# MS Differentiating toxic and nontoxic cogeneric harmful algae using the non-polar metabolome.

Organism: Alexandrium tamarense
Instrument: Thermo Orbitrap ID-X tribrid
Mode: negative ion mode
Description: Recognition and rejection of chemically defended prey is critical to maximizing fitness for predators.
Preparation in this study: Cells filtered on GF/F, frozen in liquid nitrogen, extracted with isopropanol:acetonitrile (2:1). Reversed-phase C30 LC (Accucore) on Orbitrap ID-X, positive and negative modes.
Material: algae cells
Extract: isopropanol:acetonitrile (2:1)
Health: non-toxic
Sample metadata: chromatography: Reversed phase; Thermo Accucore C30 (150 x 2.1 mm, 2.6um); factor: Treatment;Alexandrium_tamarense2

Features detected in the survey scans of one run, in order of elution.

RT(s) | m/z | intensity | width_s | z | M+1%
46 | 238.835 | 3.2e5 | 4 | - | -
46 | 224.812 | 2.6e5 | 4 | - | -
46 | 271.889 | 2.6e5 | 4 | - | -
46 | 266.865 | 2.6e5 | 4 | - | -
46 | 206.908 | 2.5e5 | 4 | - | -
46 | 280.921 | 2.3e5 | 4 | - | -
46 | 512.886 | 2.2e5 | 4 | - | -
46 | 596.839 | 2.1e5 | 3 | 1 | 60
46 | 208.906 | 1.8e5 | 4 | - | -
46 | 322.825 | 1.7e5 | 3 | - | -
47 | 182.930 | 3.0e5 | 5 | - | -
47 | 212.940 | 2.6e5 | 4 | - | -
47 | 222.969 | 2.6e5 | 5 | - | -
47 | 258.062 | 1.7e5 | 6 | - | -
48 | 279.064 | 9.2e5 | 4 | - | -
48 | 713.474 | 9.1e5 | 7 | - | -
48 | 295.095 | 8.9e5 | 9 | - | -
48 | 291.065 | 6.8e5 | 4 | - | -
48 | 263.070 | 5.2e5 | 4 | - | -
48 | 277.085 | 4.7e5 | 4 | - | -
48 | 255.088 | 4.4e5 | 8 | - | -
48 | 267.065 | 3.8e5 | 2 | - | -
48 | 295.059 | 3.2e5 | 2 | - | -
48 | 253.085 | 3.0e5 | 2 | - | -
48 | 265.049 | 2.6e5 | 2 | - | -
48 | 333.111 | 1.3e6 | 7 | - | -
48 | 367.153 | 1.0e6 | 9 | - | -
48 | 367.116 | 9.9e5 | 8 | - | -
48 | 457.133 | 9.1e5 | 4 | - | -
48 | 321.075 | 8.9e5 | 8 | - | -
48 | 309.111 | 8.3e5 | 9 | - | -
48 | 279.101 | 8.0e5 | 8 | - | -
48 | 351.085 | 7.5e5 | 6 | - | -
48 | 363.085 | 7.5e5 | 8 | - | -
48 | 309.075 | 6.9e5 | 9 | - | -
48 | 471.149 | 6.5e5 | 5 | - | -
48 | 327.041 | 6.0e5 | 6 | - | -
48 | 337.087 | 5.9e5 | 5 | - | -
48 | 427.123 | 5.8e5 | 3 | - | -
48 | 311.091 | 5.8e5 | 2 | - | -
48 | 483.149 | 5.7e5 | 2 | - | -
48 | 289.085 | 5.7e5 | 4 | - | -
48 | 487.179 | 5.7e5 | 2 | - | -
48 | 243.088 | 5.5e5 | 4 | - | -
48 | 367.098 | 5.5e5 | 7 | - | -
48 | 327.108 | 5.5e5 | 2 | - | -
48 | 401.107 | 5.3e5 | 3 | - | -
48 | 443.117 | 5.0e5 | 3 | - | -
48 | 305.116 | 4.6e5 | 2 | - | -
48 | 395.111 | 4.3e5 | 7 | - | -
48 | 325.106 | 4.1e5 | 4 | - | -
48 | 413.106 | 3.9e5 | 3 | - | -
48 | 277.049 | 3.9e5 | 3 | - | -
48 | 329.038 | 3.8e5 | 3 | - | -
48 | 213.077 | 3.1e5 | 3 | - | -
49 | 479.170 | 1.3e6 | 8 | - | -
49 | 353.137 | 1.3e6 | 8 | - | -
49 | 287.114 | 1.3e6 | 8 | - | -
49 | 325.129 | 1.2e6 | 9 | - | -
49 | 389.137 | 1.2e6 | 8 | - | -
49 | 429.138 | 1.2e6 | 6 | - | -
49 | 305.080 | 1.2e6 | 6 | - | -
49 | 377.101 | 1.2e6 | 7 | - | -
49 | 253.109 | 1.2e6 | 9 | - | -
49 | 375.166 | 1.2e6 | 10 | - | -
49 | 425.159 | 1.1e6 | 8 | - | -
49 | 409.127 | 9.9e5 | 9 | - | -
49 | 333.075 | 9.3e5 | 7 | - | -
49 | 273.099 | 9.1e5 | 9 | - | -
49 | 341.124 | 9.0e5 | 8 | - | -
49 | 241.108 | 8.8e5 | 9 | - | -
49 | 465.154 | 8.8e5 | 9 | - | -
49 | 433.128 | 7.6e5 | 7 | - | -
49 | 411.179 | 7.6e5 | 8 | - | -
49 | 441.138 | 7.5e5 | 6 | - | -
49 | 289.130 | 7.3e5 | 10 | - | -
49 | 403.117 | 7.2e5 | 8 | - | -
49 | 723.503 | 7.0e5 | 8 | - | -
49 | 417.132 | 6.7e5 | 8 | - | -
49 | 443.154 | 6.6e5 | 4 | - | -
49 | 407.129 | 6.5e5 | 8 | - | -
49 | 363.103 | 6.1e5 | 3 | - | -
49 | 285.098 | 5.3e5 | 9 | - | -
49 | 339.121 | 5.1e5 | 6 | - | -
49 | 389.145 | 4.9e5 | 6 | - | -
49 | 227.093 | 4.9e5 | 7 | - | -
49 | 341.056 | 4.8e5 | 2 | - | -
49 | 283.130 | 4.8e5 | 7 | - | -
49 | 383.129 | 4.7e5 | 5 | - | -
49 | 481.167 | 4.7e5 | 3 | - | -
49 | 493.149 | 4.3e5 | 2 | - | -
49 | 393.113 | 4.3e5 | 6 | - | -
49 | 393.096 | 4.2e5 | 4 | - | -
49 | 495.165 | 3.7e5 | 3 | - | -
49 | 243.099 | 3.6e5 | 8 | - | -
49 | 443.193 | 1.2e6 | 10 | - | -
49 | 313.129 | 1.2e6 | 9 | - | -
49 | 369.155 | 1.1e6 | 10 | - | -
49 | 385.150 | 1.1e6 | 8 | - | -
49 | 429.177 | 1.1e6 | 9 | - | -
49 | 339.145 | 9.9e5 | 10 | - | -
49 | 355.140 | 9.7e5 | 9 | - | -
49 | 477.154 | 9.2e5 | 8 | - | -
49 | 259.119 | 9.2e5 | 9 | - | -
49 | 359.134 | 9.0e5 | 8 | - | -
49 | 491.170 | 8.8e5 | 8 | - | -
49 | 403.161 | 8.8e5 | 8 | - | -
49 | 329.124 | 8.7e5 | 9 | - | -
49 | 495.201 | 8.7e5 | 10 | - | -
49 | 407.112 | 8.3e5 | 7 | - | -
49 | 415.161 | 8.1e5 | 9 | - | -
49 | 447.143 | 8.0e5 | 8 | - | -
49 | 451.138 | 8.0e5 | 8 | - | -
49 | 323.127 | 7.8e5 | 8 | - | -
49 | 455.193 | 7.3e5 | 9 | - | -
49 | 485.165 | 7.2e5 | 7 | - | -
49 | 463.138 | 6.9e5 | 6 | - | -
49 | 467.170 | 6.8e5 | 8 | - | -
49 | 361.142 | 6.6e5 | 9 | - | -
49 | 371.135 | 6.3e5 | 8 | - | -
49 | 499.219 | 6.3e5 | 12 | - | -
49 | 291.101 | 6.2e5 | 6 | - | -
49 | 503.214 | 6.1e5 | 6 | - | -
49 | 479.188 | 6.1e5 | 6 | - | -
49 | 419.112 | 5.9e5 | 4 | - | -
49 | 523.196 | 5.9e5 | 8 | - | -
49 | 453.172 | 5.8e5 | 6 | - | -
49 | 521.181 | 5.7e5 | 7 | - | -
49 | 481.204 | 5.3e5 | 8 | - | -
49 | 464.178 | 4.8e5 | 5 | - | -
49 | 357.119 | 4.7e5 | 3 | - | -
49 | 380.156 | 4.2e5 | 8 | - | -
49 | 349.123 | 4.2e5 | 3 | - | -
49 | 533.181 | 4.2e5 | 4 | - | -
49 | 579.221 | 3.9e5 | 4 | - | -
49 | 377.119 | 3.9e5 | 3 | - | -
49 | 397.145 | 3.7e5 | 4 | - | -
50 | 347.126 | 1.2e6 | 8 | - | -
50 | 399.166 | 1.2e6 | 9 | - | -
50 | 461.159 | 1.2e6 | 7 | - | -
50 | 419.192 | 1.1e6 | 9 | - | -
50 | 299.114 | 9.6e5 | 9 | - | -
50 | 347.090 | 9.3e5 | 8 | - | -
50 | 337.124 | 8.2e5 | 9 | - | -
50 | 215.093 | 8.0e5 | 10 | - | -
50 | 423.124 | 7.2e5 | 3 | - | -
50 | 507.165 | 5.6e5 | 6 | - | -
50 | 547.197 | 5.4e5 | 4 | - | -
50 | 513.160 | 5.1e5 | 4 | - | -
50 | 593.237 | 5.1e5 | 6 | - | -
50 | 565.205 | 4.9e5 | 6 | - | -
50 | 281.103 | 4.7e5 | 8 | - | -
50 | 397.150 | 4.5e5 | 8 | - | -
50 | 471.188 | 4.4e5 | 7 | - | -
50 | 353.101 | 3.9e5 | 4 | - | -
50 | 537.212 | 9.2e5 | 8 | - | -
50 | 315.108 | 9.1e5 | 8 | - | -
50 | 317.160 | 8.4e5 | 10 | - | -
50 | 295.119 | 7.7e5 | 10 | - | -
50 | 453.190 | 6.9e5 | 8 | - | -
50 | 515.214 | 5.8e5 | 6 | - | -
50 | 401.145 | 4.9e5 | 4 | - | -
50 | 435.161 | 4.6e5 | 5 | - | -
50 | 525.212 | 4.5e5 | 4 | - | -
50 | 331.095 | 4.5e5 | 6 | - | -
50 | 406.136 | 4.4e5 | 5 | - | -
50 | 511.219 | 3.6e5 | 8 | - | -
50 | 383.148 | 3.5e5 | 5 | - | -
51 | 285.135 | 1.1e6 | 9 | - | -
51 | 355.072 | 9.0e5 | 6 | - | -
51 | 433.208 | 7.4e5 | 10 | - | -
51 | 551.228 | 7.3e5 | 9 | - | -
51 | 573.255 | 5.9e5 | 11 | - | -
51 | 187.097 | 5.5e5 | 9 | - | -
51 | 569.260 | 5.2e5 | 6 | - | -
51 | 409.187 | 4.6e5 | 4 | - | -
51 | 417.177 | 1.3e6 | 9 | - | -
51 | 485.240 | 1.2e6 | 13 | - | -
51 | 451.211 | 1.2e6 | 9 | - | -
51 | 363.158 | 1.1e6 | 9 | - | -
51 | 473.204 | 1.0e6 | 10 | - | -
51 | 519.201 | 1.0e6 | 8 | - | -
51 | 549.212 | 9.4e5 | 7 | - | -
51 | 411.166 | 7.8e5 | 9 | - | -
51 | 563.226 | 7.7e5 | 8 | - | -
51 | 465.227 | 7.3e5 | 8 | - | -
51 | 475.175 | 7.3e5 | 9 | - | -
51 | 441.177 | 7.0e5 | 9 | - | -
51 | 311.114 | 6.7e5 | 9 | - | -
51 | 425.182 | 6.2e5 | 11 | - | -
51 | 173.435 | 6.0e5 | 14 | - | -
51 | 509.181 | 5.5e5 | 6 | - | -
51 | 155.865 | 5.0e5 | 8 | - | -
51 | 459.180 | 5.0e5 | 6 | - | -
51 | 185.082 | 4.9e5 | 5 | - | -
51 | 607.253 | 4.6e5 | 3 | - | -
51 | 425.176 | 4.5e5 | 7 | - | -
51 | 281.140 | 4.5e5 | 7 | - | -
51 | 369.087 | 3.4e5 | 4 | - | -
52 | 437.195 | 1.3e6 | 8 | - | -
52 | 457.208 | 1.2e6 | 10 | - | -
52 | 491.206 | 1.2e6 | 8 | 1 | 36
52 | 493.222 | 1.2e6 | 8 | - | -
52 | 441.213 | 1.1e6 | 11 | - | -
52 | 433.200 | 1.1e6 | 8 | - | -
52 | 297.135 | 1.1e6 | 9 | - | -
52 | 501.235 | 1.1e6 | 12 | - | -
52 | 481.185 | 1.0e6 | 9 | - | -
52 | 535.233 | 9.5e5 | 9 | - | -
52 | 469.209 | 8.9e5 | 10 | - | -
52 | 533.217 | 8.6e5 | 8 | - | -
52 | 505.186 | 8.5e5 | 8 | - | -
52 | 477.227 | 8.2e5 | 9 | - | -
52 | 459.188 | 7.9e5 | 10 | - | -
52 | 565.242 | 7.6e5 | 8 | - | -
52 | 439.174 | 7.5e5 | 9 | - | -
52 | 503.206 | 6.8e5 | 8 | - | -
52 | 481.222 | 6.7e5 | 9 | - | -
52 | 431.148 | 6.7e5 | 8 | - | -
52 | 535.197 | 6.7e5 | 8 | - | -
52 | 361.186 | 6.6e5 | 8 | - | -
52 | 393.150 | 6.4e5 | 8 | - | -
52 | 627.302 | 6.4e5 | 13 | - | -
52 | 577.242 | 6.2e5 | 8 | - | -
52 | 617.318 | 6.2e5 | 13 | - | -
52 | 629.318 | 6.0e5 | 13 | - | -
52 | 347.171 | 5.8e5 | 10 | - | -
52 | 465.172 | 5.6e5 | 8 | - | -
52 | 561.210 | 5.6e5 | 5 | - | -
52 | 551.264 | 5.4e5 | 7 | - | -
52 | 407.166 | 5.3e5 | 9 | - | -
52 | 523.214 | 5.2e5 | 5 | - | -
52 | 511.233 | 5.1e5 | 5 | - | -
52 | 293.117 | 5.0e5 | 7 | - | -
52 | 453.154 | 5.0e5 | 7 | - | -
52 | 517.222 | 4.7e5 | 6 | - | -
52 | 483.201 | 4.7e5 | 7 | - | -
52 | 448.183 | 4.4e5 | 5 | - | -
52 | 478.194 | 4.2e5 | 7 | - | -
52 | 371.103 | 4.2e5 | 5 | - | -
52 | 591.221 | 4.1e5 | 4 | - | -
52 | 397.164 | 3.9e5 | 5 | - | -
53 | 471.224 | 1.4e6 | 10 | - | -
53 | 311.150 | 1.0e6 | 9 | - | -
53 | 395.184 | 8.2e5 | 8 | - | -
53 | 589.286 | 8.1e5 | 12 | - | -
53 | 381.150 | 8.0e5 | 9 | - | -
53 | 475.211 | 6.7e5 | 9 | - | -
53 | 509.253 | 6.4e5 | 8 | - | -
53 | 485.204 | 6.4e5 | 9 | - | -
53 | 561.247 | 5.9e5 | 6 | - | -
53 | 445.172 | 5.9e5 | 6 | - | -
53 | 533.253 | 5.4e5 | 7 | - | -
53 | 629.281 | 4.6e5 | 10 | - | -
53 | 589.242 | 4.4e5 | 4 | - | -
53 | 505.222 | 1.3e6 | 8 | - | -
53 | 507.201 | 1.3e6 | 8 | - | -
53 | 413.182 | 1.3e6 | 10 | - | -
53 | 493.185 | 1.2e6 | 8 | - | -
53 | 463.211 | 1.2e6 | 9 | - | -
53 | 377.173 | 1.1e6 | 8 | - | -
53 | 461.195 | 1.1e6 | 8 | - | -
53 | 435.216 | 1.1e6 | 8 | - | -
53 | 487.219 | 1.1e6 | 9 | - | -
53 | 419.184 | 1.0e6 | 9 | - | -
53 | 403.153 | 9.7e5 | 8 | - | -
53 | 391.189 | 9.6e5 | 9 | - | -
53 | 353.160 | 9.5e5 | 9 | - | -
53 | 421.200 | 9.3e5 | 8 | - | -
53 | 451.192 | 8.8e5 | 8 | - | -
53 | 461.203 | 8.3e5 | 9 | - | -
53 | 519.238 | 7.9e5 | 9 | - | -
53 | 153.868 | 7.6e5 | 7 | - | -
53 | 445.164 | 7.0e5 | 9 | - | -
53 | 491.243 | 6.8e5 | 10 | - | -
53 | 337.142 | 6.8e5 | 9 | - | -
53 | 267.124 | 6.6e5 | 9 | - | -
53 | 563.262 | 6.6e5 | 7 | - | -
53 | 421.145 | 6.4e5 | 7 | - | -
53 | 351.158 | 6.3e5 | 8 | - | -
53 | 453.214 | 6.2e5 | 11 | - | -
53 | 467.229 | 6.1e5 | 10 | - | -
53 | 547.233 | 5.7e5 | 8 | - | -
53 | 585.255 | 5.1e5 | 7 | - | -
53 | 565.278 | 5.0e5 | 4 | - | -
53 | 465.208 | 4.9e5 | 6 | - | -
53 | 559.239 | 4.8e5 | 6 | - | -
53 | 408.188 | 4.7e5 | 7 | - | -
53 | 479.242 | 4.3e5 | 7 | - | -
53 | 517.186 | 3.8e5 | 3 | - | -
53 | 525.249 | 3.7e5 | 4 | - | -
54 | 467.206 | 1.4e6 | 9 | - | -
54 | 515.251 | 1.4e6 | 10 | - | -
54 | 257.140 | 1.3e6 | 9 | - | -
54 | 431.229 | 1.3e6 | 9 | - | -
54 | 507.238 | 1.2e6 | 8 | - | -
54 | 383.171 | 1.2e6 | 9 | - | -
54 | 389.182 | 1.2e6 | 10 | - | -
54 | 489.235 | 1.2e6 | 9 | - | -
54 | 271.156 | 1.1e6 | 9 | - | -
54 | 411.203 | 1.1e6 | 10 | - | -
54 | 303.109 | 1.0e6 | 9 | - | -
54 | 527.251 | 9.5e5 | 11 | - | -
54 | 545.262 | 9.4e5 | 10 | - | -
54 | 325.166 | 9.1e5 | 10 | - | -
54 | 571.275 | 9.0e5 | 13 | - | -
54 | 509.217 | 8.7e5 | 8 | - | -
54 | 269.104 | 8.7e5 | 9 | - | -
54 | 517.230 | 8.7e5 | 10 | - | -
54 | 461.240 | 8.6e5 | 10 | - | -
54 | 483.224 | 8.5e5 | 9 | - | -
54 | 447.216 | 8.5e5 | 6 | - | -
54 | 549.249 | 8.5e5 | 8 | - | -
54 | 557.260 | 8.4e5 | 11 | - | -
54 | 193.816 | 8.3e5 | 7 | - | -
54 | 375.158 | 8.2e5 | 8 | - | -
54 | 321.147 | 8.0e5 | 6 | - | -
54 | 587.270 | 7.9e5 | 11 | - | -
54 | 495.238 | 7.6e5 | 7 | - | -
54 | 489.191 | 7.6e5 | 9 | - | -
54 | 521.253 | 7.5e5 | 10 | - | -
54 | 645.313 | 7.2e5 | 9 | - | -
54 | 367.176 | 7.0e5 | 9 | - | -
54 | 381.168 | 6.9e5 | 10 | - | -
54 | 323.150 | 6.9e5 | 9 | - | -
54 | 537.248 | 6.8e5 | 8 | - | -
54 | 579.257 | 6.8e5 | 8 | - | -
54 | 447.188 | 6.7e5 | 10 | - | -
54 | 409.181 | 6.7e5 | 7 | - | -
54 | 375.202 | 6.6e5 | 9 | - | -
54 | 599.271 | 6.6e5 | 7 | - | -
54 | 601.286 | 6.4e5 | 11 | - | -
54 | 615.302 | 6.3e5 | 11 | - | -
54 | 405.213 | 6.3e5 | 7 | - | -
54 | 425.140 | 6.2e5 | 8 | - | -
54 | 417.169 | 6.1e5 | 7 | - | -
54 | 379.189 | 6.0e5 | 8 | - | -
54 | 409.200 | 5.7e5 | 7 | - | -
54 | 505.258 | 5.7e5 | 9 | - | -
54 | 333.155 | 5.4e5 | 3 | - | -
54 | 539.228 | 5.3e5 | 6 | - | -
54 | 631.297 | 4.6e5 | 9 | - | -
54 | 403.189 | 4.5e5 | 6 | - | -
54 | 495.219 | 4.2e5 | 6 | - | -
54 | 231.088 | 4.1e5 | 3 | - | -
54 | 341.160 | 1.4e6 | 10 | - | -
54 | 475.219 | 1.3e6 | 10 | - | -
54 | 427.198 | 1.3e6 | 10 | - | -
54 | 331.176 | 1.2e6 | 7 | - | -
54 | 523.233 | 1.2e6 | 9 | - | -
54 | 417.213 | 1.1e6 | 10 | - | -
54 | 201.113 | 1.0e6 | 7 | - | -
54 | 559.275 | 1.0e6 | 12 | - | -
54 | 503.251 | 9.9e5 | 11 | - | -
54 | 531.246 | 9.8e5 | 10 | - | -
54 | 513.235 | 9.3e5 | 10 | - | -
54 | 339.181 | 8.9e5 | 10 | - | -
54 | 533.262 | 8.7e5 | 10 | - | -
54 | 255.124 | 8.7e5 | 9 | - | -
54 | 531.282 | 8.3e5 | 13 | - | -
54 | 353.197 | 8.2e5 | 15 | - | -
54 | 449.232 | 6.9e5 | 11 | - | -
54 | 239.129 | 6.1e5 | 8 | - | -
54 | 229.108 | 6.1e5 | 9 | - | -
54 | 389.174 | 6.1e5 | 4 | - | -
54 | 431.185 | 5.9e5 | 9 | - | -
54 | 389.218 | 5.9e5 | 9 | - | -
54 | 519.246 | 5.8e5 | 10 | - | -
54 | 489.227 | 5.5e5 | 9 | - | -
54 | 671.328 | 5.4e5 | 13 | - | -
54 | 631.333 | 5.3e5 | 11 | - | -
54 | 295.155 | 4.9e5 | 10 | - | -
54 | 561.255 | 4.8e5 | 9 | - | -
54 | 405.177 | 4.6e5 | 4 | - | -
54 | 547.277 | 4.5e5 | 13 | - | -
54 | 553.267 | 4.4e5 | 9 | - | -
54 | 439.211 | 3.8e5 | 5 | - | -
55 | 355.176 | 1.3e6 | 10 | - | -
55 | 499.256 | 1.3e6 | 13 | - | -
55 | 215.129 | 1.2e6 | 6 | - | -
55 | 319.095 | 1.2e6 | 10 | - | -
55 | 301.166 | 1.1e6 | 8 | - | -
55 | 243.124 | 1.0e6 | 10 | - | -
55 | 425.218 | 9.4e5 | 9 | - | -
55 | 269.140 | 9.1e5 | 11 | - | -
55 | 585.291 | 8.8e5 | 13 | - | -
55 | 359.207 | 8.2e5 | 10 | - | -
55 | 287.150 | 8.1e5 | 9 | - | -
55 | 529.230 | 7.5e5 | 10 | - | -
55 | 275.114 | 7.5e5 | 7 | - | -
55 | 543.246 | 7.4e5 | 11 | - | -
55 | 525.272 | 6.8e5 | 13 | - | -
55 | 575.271 | 6.4e5 | 11 | - | -
55 | 213.113 | 6.0e5 | 8 | - | -
55 | 613.323 | 6.0e5 | 12 | - | -
55 | 395.208 | 5.9e5 | 9 | - | -
55 | 603.302 | 5.8e5 | 8 | - | -
55 | 493.258 | 5.5e5 | 8 | - | -
55 | 519.282 | 5.4e5 | 8 | - | -
55 | 199.098 | 5.3e5 | 7 | - | -
